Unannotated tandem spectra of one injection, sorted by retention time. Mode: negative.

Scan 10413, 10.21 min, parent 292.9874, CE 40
1) picco 89.023: 824
2) picco 96.959: 999
3) picco 152.868: 62
4) picco 157.011: 720
5) picco 221.157: 92
6) picco 252.991: 117
7) picco 280.976: 51

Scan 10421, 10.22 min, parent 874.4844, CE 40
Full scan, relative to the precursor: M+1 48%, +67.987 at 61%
1) picco 146.043: 466
2) picco 193.053: 421
3) picco 198.209: 397
4) picco 266.077: 548
5) picco 300.975: 999
6) picco 333.903: 448
7) picco 474.965: 457
8) picco 705.491: 541

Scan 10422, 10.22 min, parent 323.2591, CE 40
1) picco 59.945: 70
2) picco 78.959: 95
3) picco 85.065: 78
4) picco 149.021: 94
5) picco 186.942: 107
6) picco 208.876: 82
7) picco 216.990: 127
8) picco 254.928: 120
9) picco 254.988: 93
10) picco 255.233: 999
11) picco 262.998: 154
12) picco 279.270: 842
13) picco 283.006: 80
14) picco 301.000: 274
15) picco 302.990: 175

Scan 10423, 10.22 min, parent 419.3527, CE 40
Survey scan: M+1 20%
1) picco 56.911: 49
2) picco 66.896: 53
3) picco 89.923: 67
4) picco 98.117: 55
5) picco 101.086: 58
6) picco 123.045: 80
7) picco 136.053: 132
8) picco 137.001: 59
9) picco 151.078: 152
10) picco 300.971: 90
11) picco 301.011: 109
12) picco 399.011: 50
13) picco 419.357: 999

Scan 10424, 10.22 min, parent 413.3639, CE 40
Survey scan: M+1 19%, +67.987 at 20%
1) picco 72.992: 296
2) picco 109.066: 356
3) picco 223.825: 121
4) picco 226.822: 127
5) picco 252.874: 115
6) picco 301.005: 787
7) picco 413.369: 999

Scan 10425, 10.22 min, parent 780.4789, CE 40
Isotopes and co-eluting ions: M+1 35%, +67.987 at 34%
1) picco 91.070: 295
2) picco 300.945: 320
3) picco 300.964: 293
4) picco 301.012: 999
5) picco 615.982: 391

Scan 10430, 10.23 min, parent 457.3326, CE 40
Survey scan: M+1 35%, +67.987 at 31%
1) picco 51.036: 36
2) picco 107.050: 82
3) picco 109.065: 702
4) picco 177.069: 35
5) picco 214.217: 92
6) picco 214.243: 440
7) picco 300.988: 163
8) picco 303.269: 216
9) picco 413.348: 116
10) picco 415.328: 47
11) picco 417.000: 39
12) picco 431.355: 63
13) picco 457.333: 999

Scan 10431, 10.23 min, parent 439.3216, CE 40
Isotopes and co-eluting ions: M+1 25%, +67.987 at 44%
1) picco 67.019: 30
2) picco 105.015: 33
3) picco 112.986: 114
4) picco 153.178: 34
5) picco 177.950: 36
6) picco 220.968: 36
7) picco 300.977: 282
8) picco 324.753: 41
9) picco 342.283: 36
10) picco 439.324: 999

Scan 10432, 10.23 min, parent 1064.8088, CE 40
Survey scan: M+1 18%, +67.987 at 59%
1) picco 105.060: 101
2) picco 179.049: 105
3) picco 198.764: 118
4) picco 257.124: 110
5) picco 277.884: 134
6) picco 300.985: 999
7) picco 509.132: 111
8) picco 616.485: 106
9) picco 710.135: 323
10) picco 756.234: 110
11) picco 763.144: 135

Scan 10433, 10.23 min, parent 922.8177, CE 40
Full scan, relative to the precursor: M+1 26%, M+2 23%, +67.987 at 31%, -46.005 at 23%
1) picco 65.925: 321
2) picco 158.878: 367
3) picco 300.975: 999
4) picco 301.014: 640

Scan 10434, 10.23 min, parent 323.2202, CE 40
1) picco 51.896: 64
2) picco 94.093: 73
3) picco 137.062: 76
4) picco 168.863: 77
5) picco 178.995: 78
6) picco 185.128: 73
7) picco 186.939: 89
8) picco 199.001: 79
9) picco 254.928: 110
10) picco 255.233: 999
11) picco 262.995: 110
12) picco 279.269: 613
13) picco 300.973: 330
14) picco 301.016: 216
15) picco 302.987: 116
16) picco 323.224: 638

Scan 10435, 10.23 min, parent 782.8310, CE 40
1) picco 74.916: 63
2) picco 78.958: 299
3) picco 152.995: 442
4) picco 166.008: 73
5) picco 196.975: 61
6) picco 215.005: 798
7) picco 255.205: 67
8) picco 255.232: 999
9) picco 300.992: 240
10) picco 498.297: 68
11) picco 507.775: 66
12) picco 513.088: 65
13) picco 522.359: 71
14) picco 714.511: 502

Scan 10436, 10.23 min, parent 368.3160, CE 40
1) picco 126.920: 94
2) picco 130.086: 749
3) picco 164.928: 113
4) picco 174.955: 106
5) picco 201.970: 80
6) picco 214.951: 122
7) picco 214.992: 474
8) picco 215.029: 196
9) picco 215.095: 92
10) picco 215.870: 97
11) picco 300.988: 194
12) picco 343.115: 97
13) picco 368.320: 999

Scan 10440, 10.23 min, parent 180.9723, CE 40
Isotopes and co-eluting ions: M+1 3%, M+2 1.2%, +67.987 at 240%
1) picco 112.985: 999
2) picco 149.009: 21

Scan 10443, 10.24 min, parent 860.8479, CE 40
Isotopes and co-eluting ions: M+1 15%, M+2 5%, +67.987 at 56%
1) picco 62.458: 113
2) picco 63.778: 59
3) picco 90.195: 51
4) picco 213.360: 168
5) picco 213.385: 999
6) picco 300.979: 238

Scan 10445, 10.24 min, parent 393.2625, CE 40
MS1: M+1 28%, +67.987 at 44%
1) picco 81.020: 59
2) picco 93.013: 63
3) picco 184.170: 78
4) picco 281.288: 138
5) picco 300.979: 205
6) picco 325.186: 67
7) picco 325.274: 999
8) picco 333.001: 62
9) picco 393.260: 539

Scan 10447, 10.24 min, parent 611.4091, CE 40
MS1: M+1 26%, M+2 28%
1) picco 149.140: 369
2) picco 300.990: 999
3) picco 363.111: 321
4) picco 404.835: 329
5) picco 504.784: 385

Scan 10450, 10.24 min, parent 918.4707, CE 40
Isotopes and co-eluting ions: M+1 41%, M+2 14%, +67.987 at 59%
1) picco 64.995: 70
2) picco 214.194: 999
3) picco 214.219: 157
4) picco 255.236: 144
5) picco 300.974: 198
6) picco 334.095: 77
7) picco 714.520: 98
8) picco 749.354: 81

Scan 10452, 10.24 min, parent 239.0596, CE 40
1) picco 74.990: 43
2) picco 91.021: 65
3) picco 102.956: 647
4) picco 112.986: 50
5) picco 149.010: 25
6) picco 178.995: 28
7) picco 190.994: 23
8) picco 214.975: 43
9) picco 215.001: 110
10) picco 218.989: 26
11) picco 222.993: 23
12) picco 223.028: 999
13) picco 239.063: 33

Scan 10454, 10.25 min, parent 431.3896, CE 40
1) picco 52.051: 19
2) picco 79.025: 22
3) picco 114.988: 41
4) picco 118.137: 25
5) picco 130.983: 86
6) picco 158.978: 181
7) picco 165.055: 119
8) picco 214.004: 170
9) picco 214.030: 186
10) picco 226.966: 126
11) picco 267.712: 24
12) picco 282.997: 31
13) picco 300.973: 58
14) picco 324.042: 22
15) picco 332.651: 23
16) picco 348.982: 21
17) picco 389.382: 51
18) picco 431.391: 999

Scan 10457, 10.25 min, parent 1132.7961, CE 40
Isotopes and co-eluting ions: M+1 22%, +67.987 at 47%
1) picco 94.046: 88
2) picco 203.214: 80
3) picco 214.236: 465
4) picco 214.262: 999
5) picco 300.967: 169
6) picco 301.009: 240
7) picco 1072.138: 120

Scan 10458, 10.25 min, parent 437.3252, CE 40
1) picco 120.046: 88
2) picco 127.920: 95
3) picco 147.962: 73
4) picco 164.929: 311
5) picco 174.958: 106
6) picco 214.215: 282
7) picco 214.255: 473
8) picco 232.916: 111
9) picco 301.001: 155
10) picco 323.337: 323
11) picco 369.337: 999

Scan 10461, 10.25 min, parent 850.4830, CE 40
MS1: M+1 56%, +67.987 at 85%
1) picco 68.952: 154
2) picco 93.081: 171
3) picco 149.041: 182
4) picco 255.235: 309
5) picco 300.998: 999
6) picco 329.746: 265
7) picco 475.274: 188
8) picco 753.891: 209

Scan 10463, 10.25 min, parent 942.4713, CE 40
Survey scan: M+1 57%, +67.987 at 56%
1) picco 216.180: 999
2) picco 282.266: 96
3) picco 300.999: 289
4) picco 738.512: 121
5) picco 930.228: 105

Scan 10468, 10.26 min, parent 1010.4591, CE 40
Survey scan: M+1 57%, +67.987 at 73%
1) picco 238.170: 164
2) picco 269.758: 158
3) picco 301.000: 999
4) picco 686.718: 149
5) picco 710.335: 272
6) picco 738.512: 222
7) picco 869.344: 165

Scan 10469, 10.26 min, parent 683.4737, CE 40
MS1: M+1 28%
1) picco 62.483: 296
2) picco 65.320: 247
3) picco 87.403: 277
4) picco 88.408: 343
5) picco 100.563: 280
6) picco 173.190: 263
7) picco 221.614: 489
8) picco 221.636: 648
9) picco 282.424: 284
10) picco 287.094: 304
11) picco 301.001: 999

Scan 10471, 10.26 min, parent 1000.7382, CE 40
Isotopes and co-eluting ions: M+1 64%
1) picco 78.958: 116
2) picco 109.031: 30
3) picco 279.233: 999
4) picco 301.002: 249
5) picco 398.771: 31
6) picco 710.264: 100
7) picco 720.512: 44
8) picco 1000.739: 627

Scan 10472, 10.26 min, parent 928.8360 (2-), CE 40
1) picco 198.670: 104
2) picco 215.949: 999
3) picco 300.989: 278
4) picco 510.094: 102
5) picco 520.918: 120
6) picco 1070.614: 108

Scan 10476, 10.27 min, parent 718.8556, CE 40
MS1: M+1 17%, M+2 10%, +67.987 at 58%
1) picco 174.958: 160
2) picco 179.912: 100
3) picco 215.067: 999
4) picco 255.237: 143
5) picco 257.243: 100
6) picco 300.992: 334
7) picco 537.638: 120
8) picco 672.711: 98

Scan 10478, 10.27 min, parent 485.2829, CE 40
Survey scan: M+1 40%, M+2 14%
1) picco 53.920: 57
2) picco 59.981: 42
3) picco 102.956: 60
4) picco 183.004: 38
5) picco 217.883: 151
6) picco 217.909: 152
7) picco 300.986: 89
8) picco 324.051: 46
9) picco 469.256: 43
10) picco 485.283: 999

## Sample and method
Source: Triticum aestivum
MS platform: Thermo Q Exactive HF-X Orbitrap
Study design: Two high-quality wheat cultivars with different processing quality were compared by untargeted metabolomics of mature grains. The design compares cultivar ZM7698 with ZM22 (the control), with six replicates each, in positive and negative ionisation modes.
Sample: method: negative polarity, C18; strain: Zhengmai 7698; extract: 80% methanol; material: grain; sample source: wheat grains
Study: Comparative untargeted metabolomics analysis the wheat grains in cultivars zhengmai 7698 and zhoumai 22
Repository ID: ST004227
